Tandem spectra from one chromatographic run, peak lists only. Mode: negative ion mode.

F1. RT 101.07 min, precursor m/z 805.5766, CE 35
745.520/100%|759.352/33%|744.435/28%|787.588/5%|761.510/4%

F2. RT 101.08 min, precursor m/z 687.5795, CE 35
641.674/100%|669.547/41%|281.307/25%|280.195/20%|449.346/17%|255.311/16%|585.123/13%|279.166/10%|457.342/10%|463.400/9%

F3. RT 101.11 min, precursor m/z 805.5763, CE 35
745.531/100%|759.395/41%|744.710/38%|743.469/12%|787.667/10%

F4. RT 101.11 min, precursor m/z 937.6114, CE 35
922.885/100%|684.572/88%|685.642/80%|924.037/66%|683.624/41%|686.720/41%|700.763/13%|687.727/11%|713.731/9%|768.663/8%

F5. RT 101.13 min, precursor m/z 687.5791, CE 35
641.611/100%|281.327/24%|669.519/18%|255.209/10%|280.250/8%|449.265/6%|627.337/4%|651.560/4%|279.221/4%

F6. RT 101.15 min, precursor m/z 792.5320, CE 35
742.505/100%|773.735/11%

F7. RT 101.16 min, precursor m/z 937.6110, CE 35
922.937/100%|684.591/78%|923.835/73%|685.571/70%|683.690/27%|686.733/14%|687.610/14%|922.208/11%|700.833/10%|701.631/10%

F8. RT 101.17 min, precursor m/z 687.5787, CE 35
641.713/100%|669.586/14%|641.078/9%|281.318/9%|651.216/8%|251.301/6%|255.193/6%|643.943/5%|507.684/4%

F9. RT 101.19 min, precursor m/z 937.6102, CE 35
683.586/100%|921.896/97%|685.687/15%|699.639/10%|922.937/5%

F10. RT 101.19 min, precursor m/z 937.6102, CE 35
684.623/100%|922.699/80%|923.787/77%|685.679/54%|683.513/31%|686.823/30%|924.784/22%|687.602/15%|607.452/11%|701.554/8%

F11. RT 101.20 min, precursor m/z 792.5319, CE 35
742.425/100%|774.586/8%|773.692/6%

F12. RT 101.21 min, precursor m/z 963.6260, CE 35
839.930/100%|607.566/89%|479.405/71%|946.003/70%|817.287/67%|885.857/54%|801.033/50%|933.740/48%|475.850/42%|945.029/40%

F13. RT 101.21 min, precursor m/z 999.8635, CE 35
981.558/100%|982.468/37%|669.484/15%|297.014/9%|960.240/6%|984.203/6%|964.477/6%|391.418/5%|718.433/5%|699.898/5%

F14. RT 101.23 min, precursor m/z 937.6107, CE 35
921.909/100%|683.649/98%|685.725/18%|699.730/16%|922.780/9%|935.887/8%

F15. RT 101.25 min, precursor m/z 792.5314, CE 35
742.419/100%|773.978/5%|774.668/5%

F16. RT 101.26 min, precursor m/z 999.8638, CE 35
981.424/100%|982.638/80%|939.810/49%|956.281/21%|901.934/20%|741.775/20%|745.439/14%|663.754/13%|953.672/8%|895.715/7%

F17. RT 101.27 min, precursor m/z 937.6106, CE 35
921.826/100%|683.610/82%|685.470/19%|699.648/9%|922.913/5%|935.840/5%|625.578/5%

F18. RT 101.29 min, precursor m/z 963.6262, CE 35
692.990/100%|943.173/97%|943.885/89%|946.117/81%|873.831/73%|342.989/48%|895.291/48%|667.409/42%|902.572/42%|699.686/42%

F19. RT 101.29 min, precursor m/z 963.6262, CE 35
946.491/100%|816.060/65%|633.631/62%|834.070/47%|811.883/27%|730.148/25%|902.879/24%|711.416/24%|695.482/22%|942.614/22%

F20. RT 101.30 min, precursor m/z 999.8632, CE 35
982.489/100%|981.607/94%|911.860/16%|843.329/8%|325.323/7%|598.015/5%|945.883/4%

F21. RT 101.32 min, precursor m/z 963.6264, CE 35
946.370/100%|534.697/52%|618.489/42%|833.820/26%|846.048/20%|679.194/18%|717.787/17%|920.554/15%|692.997/14%|901.647/14%

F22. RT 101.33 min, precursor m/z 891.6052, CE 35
635.322/100%|379.156/83%|873.590/76%|397.207/47%|653.112/45%|872.570/32%|829.843/23%|638.353/23%|414.999/22%|847.601/22%

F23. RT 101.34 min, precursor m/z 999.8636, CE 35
982.548/100%|983.508/43%|898.140/14%|731.146/14%|938.879/14%|900.846/13%|668.488/11%|727.037/11%|415.212/10%|957.135/8%

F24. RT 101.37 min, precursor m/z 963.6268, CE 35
920.273/100%|946.009/82%|670.916/77%|860.564/65%|904.589/49%|902.115/43%|888.197/39%|785.980/37%|811.802/32%|649.093/26%

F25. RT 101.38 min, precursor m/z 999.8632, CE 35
983.362/100%|982.422/67%|850.772/37%|956.877/32%|919.541/31%|773.697/21%|670.601/18%|909.062/15%|984.063/14%|634.456/13%

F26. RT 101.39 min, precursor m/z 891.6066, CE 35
635.057/100%|873.752/82%|379.090/71%|847.226/58%|861.761/57%|875.507/47%|397.275/46%|832.010/43%|871.943/36%|845.818/32%

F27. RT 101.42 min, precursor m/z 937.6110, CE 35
922.836/100%|683.564/81%|684.648/77%|921.976/57%|685.522/30%|686.633/17%|700.610/13%|699.527/12%|923.995/10%|921.121/10%

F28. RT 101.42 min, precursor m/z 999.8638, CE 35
982.475/100%|983.560/32%|946.678/9%|939.791/7%|957.658/7%|938.165/6%|906.413/4%

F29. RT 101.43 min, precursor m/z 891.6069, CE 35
635.158/100%|379.121/61%|653.176/51%|831.685/47%|873.165/43%|873.973/37%|397.178/34%|872.108/27%|255.205/21%|637.319/19%

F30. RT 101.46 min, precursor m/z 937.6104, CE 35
922.860/100%|683.627/83%|684.662/81%|921.905/61%|923.882/23%|685.662/22%|700.761/15%|699.679/14%|936.010/10%|686.671/10%

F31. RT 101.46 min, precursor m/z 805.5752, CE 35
745.502/100%|759.395/63%|744.282/37%|787.103/7%|787.851/7%|761.453/4%

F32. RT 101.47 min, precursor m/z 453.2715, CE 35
407.335/100%|409.348/18%|434.933/15%|390.991/10%

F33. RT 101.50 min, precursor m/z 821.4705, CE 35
775.235/100%|539.351/17%|802.861/11%|677.204/7%|803.756/6%|761.476/6%|445.295/6%|768.443/5%|565.367/5%

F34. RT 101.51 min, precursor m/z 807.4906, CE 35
746.501/100%|789.767/47%|788.852/40%|760.453/34%|761.438/31%|745.596/26%|747.484/13%|744.573/13%|762.950/11%|764.027/10%

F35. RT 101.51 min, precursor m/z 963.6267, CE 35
819.580/100%|949.679/85%|947.542/61%|839.742/51%|348.817/48%|585.305/41%|513.010/41%|727.461/34%|921.662/33%|671.217/30%

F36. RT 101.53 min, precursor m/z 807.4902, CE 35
746.427/100%|760.216/55%|761.243/54%|789.640/33%|747.666/30%|788.781/25%|745.756/17%|771.821/13%|648.744/11%|763.584/8%

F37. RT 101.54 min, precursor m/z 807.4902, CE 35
789.764/100%|747.517/53%|790.687/52%|749.935/28%|745.816/21%|762.714/21%|761.162/18%|478.435/16%|748.932/15%|634.541/15%

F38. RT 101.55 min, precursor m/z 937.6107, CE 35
923.907/100%|684.636/98%|922.824/91%|685.648/65%|683.492/26%|686.724/22%|921.623/19%|687.654/15%|700.781/12%|924.862/5%

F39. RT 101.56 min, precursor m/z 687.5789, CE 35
641.637/100%|669.684/16%|643.516/11%|280.315/9%|279.050/8%|255.190/5%

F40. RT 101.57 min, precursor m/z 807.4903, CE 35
760.569/100%|746.573/93%|761.431/89%|789.708/67%|745.787/53%|759.914/43%|747.579/41%|763.596/22%|788.528/16%|744.634/13%

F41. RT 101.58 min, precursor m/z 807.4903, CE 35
789.650/100%|790.649/71%|747.554/38%|761.593/23%|762.401/23%|748.439/20%|777.407/16%|774.012/15%|381.347/12%|607.627/12%

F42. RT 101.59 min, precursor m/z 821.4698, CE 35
775.319/100%|677.340/10%|802.809/9%|539.433/8%|565.291/8%|803.705/6%|249.283/6%|743.399/4%

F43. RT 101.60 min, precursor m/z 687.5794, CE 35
641.589/100%|281.271/16%|669.575/9%|255.270/8%|642.501/7%|280.273/4%

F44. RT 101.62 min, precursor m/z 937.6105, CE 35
683.553/100%|921.861/83%|685.675/18%|699.524/8%|935.964/5%|684.655/4%

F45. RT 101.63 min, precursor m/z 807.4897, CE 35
789.647/100%|790.579/56%|747.440/25%|777.720/17%|761.470/14%|762.470/14%|763.755/13%|749.791/12%|649.494/10%|478.254/10%

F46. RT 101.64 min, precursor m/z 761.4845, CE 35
743.705/100%|717.607/63%|275.226/53%|699.821/34%|745.662/31%|741.060/27%|510.989/25%|249.296/23%|507.261/23%|714.550/23%

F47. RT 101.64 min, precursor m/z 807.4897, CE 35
790.852/100%|791.654/71%|762.994/37%|749.700/27%|777.409/26%|748.832/24%|775.654/24%|479.233/22%|713.490/20%|745.125/20%

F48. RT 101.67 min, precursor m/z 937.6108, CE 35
683.641/100%|921.793/78%|685.587/16%|699.552/12%|935.941/8%|625.685/7%|922.646/5%|684.566/4%

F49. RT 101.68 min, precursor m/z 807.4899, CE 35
790.580/100%|791.728/77%|764.788/38%|763.503/35%|777.533/21%|725.039/18%|765.849/16%|677.766/15%|595.591/14%|748.605/14%

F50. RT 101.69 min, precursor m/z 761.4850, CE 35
743.752/100%|740.976/33%|717.876/33%|717.119/25%|745.304/25%|699.801/25%|249.224/24%|715.434/23%|507.065/22%|293.280/21%

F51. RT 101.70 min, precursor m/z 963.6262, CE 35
945.663/100%|859.905/50%|645.463/48%|718.021/45%|927.962/25%|947.594/24%|917.431/22%|577.743/22%|792.085/21%|929.590/21%

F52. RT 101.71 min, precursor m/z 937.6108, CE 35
683.515/100%|921.759/75%|699.712/16%|685.724/15%|935.900/8%|922.649/7%|711.573/6%|713.642/5%|625.673/4%

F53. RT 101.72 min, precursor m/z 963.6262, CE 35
918.801/100%|860.679/61%|944.555/55%|873.197/52%|674.788/50%|636.290/47%|634.562/46%|943.593/43%|721.417/42%|579.501/40%

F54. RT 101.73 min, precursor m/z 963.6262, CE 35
949.779/100%|819.700/42%|655.577/36%|886.991/31%|921.263/31%|924.883/30%|891.073/28%|341.185/26%|591.753/26%|683.699/23%

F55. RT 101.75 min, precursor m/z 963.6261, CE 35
946.515/100%|920.816/61%|918.864/61%|944.102/56%|635.338/50%|932.076/47%|927.755/35%|906.050/33%|593.105/31%|588.561/30%

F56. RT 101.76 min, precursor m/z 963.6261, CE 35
949.595/100%|929.457/72%|903.321/61%|761.692/56%|683.534/55%|947.876/51%|713.445/51%|551.399/51%|774.064/47%|773.357/46%

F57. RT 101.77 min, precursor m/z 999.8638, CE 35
981.935/100%|982.759/49%|822.498/7%|972.022/7%

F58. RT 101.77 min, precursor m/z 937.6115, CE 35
922.867/100%|923.876/87%|685.603/83%|684.656/73%|683.899/43%|700.872/20%|686.623/19%|924.984/15%|687.667/13%|626.877/7%

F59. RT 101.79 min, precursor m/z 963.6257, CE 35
946.649/100%|918.416/68%|945.515/68%|903.240/50%|876.155/37%|905.186/35%|353.709/35%|755.444/31%|481.336/30%|858.686/26%

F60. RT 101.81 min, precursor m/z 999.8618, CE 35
981.769/100%|982.578/87%|938.387/13%|853.776/10%|840.132/8%|449.506/5%|954.800/5%

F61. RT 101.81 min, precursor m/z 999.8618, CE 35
982.603/100%|983.690/47%|649.968/28%|918.383/22%|989.800/16%|938.971/14%|496.322/10%|482.399/10%|928.748/7%

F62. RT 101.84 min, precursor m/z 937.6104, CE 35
922.881/100%|684.524/89%|683.551/75%|921.818/52%|685.651/29%|686.690/23%|923.833/19%|700.700/15%|699.500/8%|626.720/6%

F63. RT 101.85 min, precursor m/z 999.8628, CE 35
982.649/100%|981.544/27%|729.322/26%|686.921/21%|370.234/13%|937.578/10%|800.009/9%|707.164/8%|939.564/8%|966.526/8%

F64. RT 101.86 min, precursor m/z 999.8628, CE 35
982.546/100%|983.615/55%|963.885/14%|936.064/10%|956.730/10%|926.881/10%|901.736/9%|288.124/8%|742.444/6%|355.249/4%

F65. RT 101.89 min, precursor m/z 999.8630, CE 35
982.743/100%|983.525/31%|813.300/13%|985.311/11%|789.754/10%|954.340/9%|718.130/7%|780.893/6%|980.633/6%|981.523/5%

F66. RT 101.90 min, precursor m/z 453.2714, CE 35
407.262/100%|435.507/17%|391.481/13%|434.807/6%|395.371/6%|409.388/6%

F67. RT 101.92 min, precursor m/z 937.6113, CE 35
683.590/100%|922.818/98%|684.610/93%|921.826/63%|685.624/29%|923.901/15%|686.595/15%|700.646/10%|699.645/8%|935.801/7%

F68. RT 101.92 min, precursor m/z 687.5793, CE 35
641.675/100%|281.324/8%|643.493/5%

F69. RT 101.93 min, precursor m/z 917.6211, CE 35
899.920/100%|876.869/32%|899.304/30%|766.343/28%|830.154/24%|873.789/22%|477.561/11%|843.946/10%|801.964/10%|677.533/8%

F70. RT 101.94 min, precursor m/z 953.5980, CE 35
937.870/100%|699.576/75%

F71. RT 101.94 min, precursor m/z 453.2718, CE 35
407.298/100%|435.534/31%|395.442/7%

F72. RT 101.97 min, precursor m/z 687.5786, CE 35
641.660/100%|669.569/5%|279.297/5%

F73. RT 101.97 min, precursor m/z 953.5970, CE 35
937.997/100%|699.738/71%|937.363/17%

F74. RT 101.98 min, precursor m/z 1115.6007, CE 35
1052.197/100%|715.718/71%|1084.322/66%|979.442/49%|1055.716/46%|1097.487/41%|1096.653/37%|1006.581/33%|1099.753/33%|1070.917/29%

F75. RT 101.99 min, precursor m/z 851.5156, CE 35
833.620/100%|832.807/79%|791.545/38%|806.661/28%|831.091/27%|763.625/24%|790.512/23%|823.267/18%|291.275/17%|792.347/17%

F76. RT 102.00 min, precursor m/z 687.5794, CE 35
641.689/100%|255.322/6%|280.248/5%|643.346/5%|669.569/5%|650.929/4%

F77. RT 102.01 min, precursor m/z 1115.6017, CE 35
1056.373/100%|745.441/69%|856.497/69%|909.831/66%|869.413/47%|1094.669/44%|718.022/41%|1072.116/37%|864.115/35%|862.594/29%

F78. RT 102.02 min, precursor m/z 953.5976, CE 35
937.890/100%|699.746/68%

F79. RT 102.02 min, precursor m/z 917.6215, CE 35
899.622/100%|873.929/30%|874.947/23%|661.283/21%|903.001/20%|855.969/16%|663.640/15%|849.112/15%|699.836/14%|757.983/13%

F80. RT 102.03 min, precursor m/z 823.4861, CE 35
777.351/100%|289.317/65%|805.578/56%|804.776/36%|759.333/34%|787.452/34%|251.236/32%|786.478/30%|307.155/21%|507.328/18%

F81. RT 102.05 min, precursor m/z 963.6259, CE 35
945.685/100%|855.636/85%|903.908/65%|523.536/65%|943.063/64%|944.217/55%|918.099/43%|901.945/41%|551.623/24%|785.459/24%

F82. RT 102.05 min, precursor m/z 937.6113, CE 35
683.564/100%|921.834/82%|699.593/17%|685.576/13%|935.789/5%|684.564/5%|711.825/5%|922.957/4%

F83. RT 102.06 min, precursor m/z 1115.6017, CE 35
1052.831/100%|621.257/77%|994.207/72%|1096.816/71%|760.988/62%|913.095/61%|1054.708/58%|1060.758/49%|1094.974/42%|809.488/30%

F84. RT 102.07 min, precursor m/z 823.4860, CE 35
787.580/100%|804.773/78%|805.540/67%|289.235/61%|777.420/59%|759.293/53%|786.555/52%|776.789/39%|762.780/37%|779.268/36%

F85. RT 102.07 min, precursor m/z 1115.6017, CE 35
786.634/100%|1069.689/59%|693.787/23%|945.759/22%|952.415/21%|906.092/18%|1050.288/16%

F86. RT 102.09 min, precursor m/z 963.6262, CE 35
945.887/100%|874.037/66%|929.405/50%|906.306/48%|907.653/48%|847.471/40%|807.843/39%|865.704/38%|885.857/38%|393.721/30%

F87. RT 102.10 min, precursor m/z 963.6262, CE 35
717.738/100%|944.804/86%|711.516/83%|467.368/55%|551.147/49%|947.897/49%|921.485/42%|791.027/41%|950.033/37%|727.918/35%

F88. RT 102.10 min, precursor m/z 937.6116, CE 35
683.540/100%|921.888/96%|685.701/18%|699.689/15%|935.793/5%

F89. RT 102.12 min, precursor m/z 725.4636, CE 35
579.484/100%|707.574/25%|706.596/21%|431.398/14%|285.248/12%|641.092/11%|413.268/11%|639.648/6%|592.989/5%|561.352/5%

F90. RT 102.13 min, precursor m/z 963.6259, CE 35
541.274/100%|609.932/99%|945.339/87%|605.575/85%|453.408/77%|944.150/73%|908.633/73%|760.499/71%|924.411/65%|831.882/64%

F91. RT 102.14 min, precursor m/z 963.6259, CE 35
918.477/100%|945.920/94%|876.759/56%|920.751/47%|944.193/37%|683.794/37%|675.153/35%|920.125/34%|694.463/34%|818.325/31%

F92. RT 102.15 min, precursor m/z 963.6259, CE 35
949.612/100%|919.423/49%|947.167/47%|763.772/42%|920.932/40%|747.689/37%|711.214/36%|947.845/33%|905.961/30%|818.058/29%

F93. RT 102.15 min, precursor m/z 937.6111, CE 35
683.650/100%|921.838/91%|699.697/19%|685.671/15%|935.868/5%

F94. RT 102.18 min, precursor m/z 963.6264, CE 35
918.086/100%|946.302/94%|460.328/85%|948.741/70%|949.825/64%|921.995/60%|689.694/56%|381.160/53%|829.721/44%|751.676/44%

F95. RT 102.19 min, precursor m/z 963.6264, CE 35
711.675/100%|950.230/84%|947.015/57%|578.610/56%|625.768/56%|715.979/45%|948.145/43%|761.817/33%|911.155/31%|710.570/31%

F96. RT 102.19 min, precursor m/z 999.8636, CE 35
982.446/100%|981.272/30%|319.367/23%|956.685/20%|894.857/20%|850.833/18%|897.636/17%|964.729/11%|966.409/8%|938.036/7%

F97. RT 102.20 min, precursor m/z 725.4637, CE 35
579.503/100%|707.600/39%|431.391/24%|706.624/23%|641.011/18%|681.484/12%|680.662/12%|561.475/10%|612.967/10%|285.319/9%

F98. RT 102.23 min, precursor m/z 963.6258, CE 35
946.673/100%|683.754/74%|918.474/55%|731.397/50%|653.326/44%|739.564/31%|706.553/30%|483.475/28%|733.651/28%|624.722/27%

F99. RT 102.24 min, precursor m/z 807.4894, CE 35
746.488/100%|789.666/89%|761.478/48%|760.391/42%|747.626/41%|788.695/40%|762.430/22%|745.207/17%|763.408/14%|743.163/14%

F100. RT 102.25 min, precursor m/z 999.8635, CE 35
982.470/100%|981.584/58%|732.098/30%|997.890/18%|979.798/14%|852.591/10%|939.707/7%

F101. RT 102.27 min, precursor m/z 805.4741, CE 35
744.417/100%|745.511/30%|759.441/22%|758.514/18%|787.813/8%

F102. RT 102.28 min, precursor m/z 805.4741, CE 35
789.580/100%|746.527/77%|761.368/74%|788.627/55%|760.388/52%|747.670/28%|745.691/19%|744.828/18%|763.781/17%|772.974/16%

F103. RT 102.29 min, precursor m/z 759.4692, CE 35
291.331/100%|527.290/26%|509.312/21%|249.226/16%|712.476/13%|713.597/6%|413.246/5%

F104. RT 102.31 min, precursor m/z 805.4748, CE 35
744.417/100%|759.436/37%|745.516/32%|787.750/15%|758.378/11%|786.514/5%|761.563/5%

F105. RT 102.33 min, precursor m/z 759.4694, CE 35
291.284/100%|527.239/28%|509.334/24%|249.153/17%|712.477/10%|713.582/6%|413.293/4%

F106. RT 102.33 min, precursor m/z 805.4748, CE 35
760.441/100%|745.511/62%|787.680/48%|746.420/41%|788.666/37%|744.751/36%|743.664/22%|761.601/20%|759.650/13%|777.656/9%

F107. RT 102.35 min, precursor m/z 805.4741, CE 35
744.468/100%|745.498/50%|759.449/35%|758.613/23%|743.828/16%|787.634/14%|786.915/7%|742.878/5%

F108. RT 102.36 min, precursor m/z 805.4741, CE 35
745.034/100%|787.768/94%|760.517/83%|745.733/70%|746.578/41%|759.790/37%|788.728/36%|743.670/23%|761.745/16%|654.927/14%

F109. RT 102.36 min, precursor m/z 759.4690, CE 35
291.288/100%|527.261/26%|509.283/23%|249.234/19%|713.534/8%|712.543/8%

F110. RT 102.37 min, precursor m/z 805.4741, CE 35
746.461/100%|789.810/92%|788.962/58%|760.684/38%|761.523/29%|744.485/26%|747.382/20%|749.529/16%|748.554/15%|634.881/10%

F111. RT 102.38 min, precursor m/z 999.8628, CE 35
981.766/100%|982.632/37%|999.857/15%|728.356/8%|757.656/7%|447.348/6%|913.469/6%|795.562/6%|941.893/6%

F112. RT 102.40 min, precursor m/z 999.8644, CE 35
982.617/100%|968.363/19%|983.831/15%|913.830/11%|717.349/10%

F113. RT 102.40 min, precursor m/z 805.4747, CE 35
745.407/100%|787.708/82%|759.950/73%|746.521/55%|760.725/50%|788.686/23%|761.711/16%|743.865/13%|747.771/12%|758.426/8%

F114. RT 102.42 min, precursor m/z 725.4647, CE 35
579.497/100%|707.384/32%|706.539/20%|431.374/17%|640.966/13%|704.947/9%|592.990/8%|561.545/6%|679.581/6%|613.110/6%

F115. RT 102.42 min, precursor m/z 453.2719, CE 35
407.272/100%|435.475/53%|409.471/19%|434.750/12%|395.440/9%|393.413/7%|408.418/5%

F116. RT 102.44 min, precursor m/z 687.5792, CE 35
641.711/100%|643.695/4%|280.189/4%

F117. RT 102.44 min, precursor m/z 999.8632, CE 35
982.619/100%|983.697/75%|993.253/44%|970.024/42%|956.939/28%|985.897/19%|845.624/16%|781.219/15%|763.777/14%|418.451/13%

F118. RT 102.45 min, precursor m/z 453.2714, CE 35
407.268/100%|435.340/55%|393.455/5%|395.368/5%|417.466/4%

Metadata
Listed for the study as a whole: Petroselinum crispum, blank sample
MS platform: LTQ-FT (Thermo Fisher Scientific)
Run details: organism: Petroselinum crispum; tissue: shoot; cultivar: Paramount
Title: LC-MS analysis of parsley
Accession: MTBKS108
